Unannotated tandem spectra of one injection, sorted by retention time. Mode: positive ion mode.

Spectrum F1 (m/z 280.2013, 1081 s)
'98.9760','1000' '99.9791','203' '100.0150','39' '150.0262','132' '155.0820','37' '158.9984','396' '159.0310','351' '160.0004','194' '160.0338','661' '177.0413','39'
'192.0728','41' '196.1106','27' '201.0531','28' '202.0544','125' '219.0532','145' '219.0919','145' '220.0568','422' '220.0930','174' '238.1559','60'

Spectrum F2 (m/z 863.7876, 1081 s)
'59.0619','43' '564.5060','100' '575.5012','14' '589.5238','73' '589.5427','44' '604.5339','45' '803.4703','68' '863.7845','1000'

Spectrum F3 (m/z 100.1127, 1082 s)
'53.0475','28' '55.0579','1000' '55.0801','33' '58.0744','46' '71.9550','21' '83.0871','808' '100.1146','755'

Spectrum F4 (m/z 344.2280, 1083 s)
'80.9749','22' '88.1128','38' '98.9855','292' '152.0664','50' '153.0733','28' '174.9903','228' '177.1172','27' '215.0262','45' '227.0811','24' '233.0334','20'
'251.0003','297' '251.0489','32' '282.9800','20' '283.9770','38' '327.0090','612' '327.0784','1000' '327.2061','179'

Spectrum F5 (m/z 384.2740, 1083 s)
'57.0741','14' '73.0302','51' '88.1143','12' '113.1325','13' '121.0625','34' '130.9342','18' '165.0904','54' '175.9180','27' '175.9233','8' '175.9313','8'
'183.0984','13' '200.9348','9' '218.9471','33' '227.1295','268' '240.9909','15' '241.9805','10' '255.1196','316' '288.9324','56' '323.9959','96' '367.1780','24'
'367.2388','18' '384.2745','1000'

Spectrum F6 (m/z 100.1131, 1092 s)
'53.0445','44' '55.0572','1000' '58.0668','32' '83.0873','758' '100.1138','786'

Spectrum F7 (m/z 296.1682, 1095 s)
'149.0233','1000' '177.1125','121' '240.0938','282' '279.1452','532' '279.1640','532'

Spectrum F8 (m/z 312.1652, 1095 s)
'88.1173','129' '89.0621','97' '121.0728','38' '133.0975','158' '165.0909','88' '177.1125','46' '183.1007','574' '239.1473','530' '267.1389','168' '312.1678','1000'

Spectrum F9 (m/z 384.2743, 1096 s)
'73.0296','42' '121.0705','83' '165.0895','25' '173.9876','13' '180.9825','20' '216.9628','15' '227.1276','129' '255.1227','340' '255.1482','64' '263.9477','65'
'274.9287','33' '323.9978','90' '367.2685','58' '384.2758','1000'

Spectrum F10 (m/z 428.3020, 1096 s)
'57.0731','30' '73.0319','15' '88.1141','58' '89.0595','9' '100.1123','40' '102.1220','18' '102.1307','22' '121.0641','49' '133.0893','7' '165.0936','30'
'205.0976','17' '209.1091','8' '233.1939','9' '263.9409','9' '271.1544','214' '299.1495','132' '367.9485','39' '368.0181','17' '368.0804','34' '383.2784','23'
'411.2588','41' '428.2990','1000'

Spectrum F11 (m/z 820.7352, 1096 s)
'237.2265','16' '519.4235','8' '519.4532','14' '521.4560','287' '523.4683','79' '547.4732','204' '549.4942','108' '575.4876','96' '575.5102','25' '575.5319','10'
'577.5052','10' '577.5305','25' '602.5170','20' '603.5213','92' '603.5562','48' '803.6846','10' '818.1306','12' '820.7312','1000'

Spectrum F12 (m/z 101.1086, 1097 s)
'55.0640','48' '56.0591','156' '56.0646','97' '59.0638','392' '82.9961','39' '84.0908','244' '101.1118','1000'

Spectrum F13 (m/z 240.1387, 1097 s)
'73.0312','33' '127.0859','344' '195.1221','848' '223.1164','683' '240.1394','1000'

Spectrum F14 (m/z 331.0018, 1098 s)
'88.1098','101' '98.9858','268' '149.0270','175' '176.9834','48' '176.9931','238' '228.8937','163' '228.9027','54' '253.0016','124' '253.0156','114' '254.9940','172'
'312.9223','63' '314.1420','572' '331.0028','1000'

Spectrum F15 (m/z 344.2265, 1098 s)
'98.9856','340' '133.0876','42' '151.0574','23' '152.0586','27' '153.0693','59' '168.0603','47' '174.9910','237' '215.0229','116' '228.0968','24' '233.0361','49'
'251.0001','192' '251.0479','78' '283.9790','26' '327.0094','590' '327.0779','1000' '327.2059','79' '344.2251','59'

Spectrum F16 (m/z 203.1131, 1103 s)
'82.9998','614' '101.0092','484' '101.9495','35' '143.0202','183' '143.0538','1000' '161.9693','22' '185.0351','71' '203.1153','268'

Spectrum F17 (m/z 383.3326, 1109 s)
'112.9229','58' '130.9332','269' '172.9789','196' '174.9253','90' '180.9763','72' '190.9879','48' '216.9729','64' '218.9104','43' '218.9487','193' '219.0223','57'
'240.9885','57' '256.9642','138' '260.9611','104' '260.9935','59' '262.9276','46' '271.1524','57' '278.9675','180' '322.9570','79' '322.9893','804' '323.0772','79'
'339.0013','232' '383.3308','1000'

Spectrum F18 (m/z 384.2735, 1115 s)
'57.0745','23' '73.0302','53' '88.1120','17' '121.0648','45' '130.9308','17' '133.0887','13' '157.9026','24' '165.0908','41' '174.9236','20' '175.9161','34'
'209.1172','15' '217.9633','36' '218.9456','29' '227.1293','184' '235.9741','14' '255.1214','276' '261.9488','31' '264.0042','14' '288.9330','21' '322.9903','16'
'323.9912','110' '384.2742','1000'

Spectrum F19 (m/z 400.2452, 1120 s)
'57.0732','33' '73.0304','40' '88.1134','297' '89.0606','36' '121.0659','66' '133.0878','64' '165.0900','93' '177.1110','29' '209.1207','47' '256.9637','134'
'257.9680','161' '271.1536','681' '327.2005','249' '338.9637','153' '339.9704','475' '355.1945','183' '383.2794','1000'

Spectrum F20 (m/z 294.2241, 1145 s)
'100.1113','167' '113.9527','267' '114.9469','119' '130.9788','159' '131.9537','575' '143.1087','150' '146.0716','34' '149.9589','221' '157.0491','122' '161.0967','688'
'173.9644','73' '174.0105','660' '174.0333','73' '192.0003','231' '203.0868','99' '203.1070','337' '211.1470','81' '221.1160','744' '234.0575','1000' '277.1260','231'
'277.1811','440'

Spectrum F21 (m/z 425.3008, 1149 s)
'59.0618','161' '88.1135','75' '112.9241','106' '170.9619','131' '172.9790','1000' '214.9942','191' '215.0262','572' '216.9703','648' '259.0164','225' '260.9530','307'
'260.9896','113' '303.0078','104' '304.9023','175' '304.9247','105' '304.9395','245' '304.9876','140' '320.8998','108' '321.0151','233' '364.9487','248' '364.9738','268'
'364.9974','707' '425.2960','867'

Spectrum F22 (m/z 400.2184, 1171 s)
'73.0296','44' '88.1134','165' '89.0601','20' '121.0676','42' '133.0863','42' '165.0911','47' '177.1113','16' '180.9813','16' '256.9634','54' '257.9634','49'
'270.9160','20' '271.1539','534' '327.2013','102' '338.9694','87' '339.9697','231' '355.1956','127' '383.2790','730' '400.2201','1000'

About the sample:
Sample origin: Homo sapiens
Method: QTOF positive mode
Treatment: before acute exercise
Material: subcutaneous adipose tissue
Project: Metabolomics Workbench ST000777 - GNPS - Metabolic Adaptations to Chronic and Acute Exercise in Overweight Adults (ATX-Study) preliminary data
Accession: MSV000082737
